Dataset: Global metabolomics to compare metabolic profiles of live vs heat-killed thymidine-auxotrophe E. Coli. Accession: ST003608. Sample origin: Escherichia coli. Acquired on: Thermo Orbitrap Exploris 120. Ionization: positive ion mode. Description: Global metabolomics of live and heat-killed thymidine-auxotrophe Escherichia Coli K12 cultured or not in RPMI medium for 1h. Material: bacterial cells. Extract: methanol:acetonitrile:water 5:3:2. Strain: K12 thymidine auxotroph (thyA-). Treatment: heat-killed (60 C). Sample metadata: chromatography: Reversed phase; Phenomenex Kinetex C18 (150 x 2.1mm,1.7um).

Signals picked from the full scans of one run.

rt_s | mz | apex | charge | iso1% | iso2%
39 | 324.059 | 1.1e5 | - | - | -
39 | 165.055 | 9.6e4 | - | - | -
39 | 179.118 | 9.5e4 | - | - | -
39 | 210.112 | 8.6e4 | - | - | -
39 | 268.104 | 6.8e4 | - | - | -
39 | 235.119 | 4.4e4 | - | - | -
39 | 280.139 | 4.3e4 | - | - | -
39 | 308.091 | 4.3e4 | - | - | -
39 | 211.083 | 4.0e4 | - | - | -
39 | 374.024 | 3.7e4 | - | - | -
40 | 130.050 | 4.1e5 | 1 | 6 | -
40 | 294.155 | 5.5e4 | - | - | -
40 | 149.956 | 4.2e4 | - | - | -
40 | 99.512 | 8.8e5 | - | - | -
40 | 98.984 | 5.8e5 | - | - | -
40 | 164.930 | 1.2e5 | - | - | -
40 | 150.128 | 5.5e4 | - | - | -
40 | 183.086 | 4.0e4 | - | - | -
40 | 110.020 | 9.8e5 | - | - | -
40 | 141.114 | 4.7e5 | - | - | -
40 | 102.034 | 4.0e5 | - | - | -
41 | 153.139 | 1.0e5 | - | - | -
41 | 133.105 | 4.6e4 | - | - | -
41 | 86.097 | 4.7e4 | - | - | -
42 | 99.512 | 9.8e5 | - | - | -
42 | 132.102 | 7.2e5 | - | - | -
42 | 102.034 | 4.7e5 | - | - | -
42 | 172.956 | 4.5e5 | 1 | 4 | 40
42 | 149.940 | 6.4e4 | - | - | -
42 | 218.984 | 5.9e4 | - | - | -
42 | 118.086 | 4.2e5 | - | - | -
42 | 99.531 | 2.4e5 | - | - | -
42 | 125.986 | 1.6e5 | - | - | -
42 | 236.957 | 7.3e4 | - | - | -
42 | 98.984 | 4.9e5 | - | - | -
42 | 229.907 | 8.9e4 | - | - | -
42 | 280.097 | 3.7e4 | - | - | -
43 | 211.941 | 7.7e4 | - | - | -
43 | 195.968 | 5.9e4 | - | - | -
43 | 111.020 | 9.3e5 | 1 | 5 | -
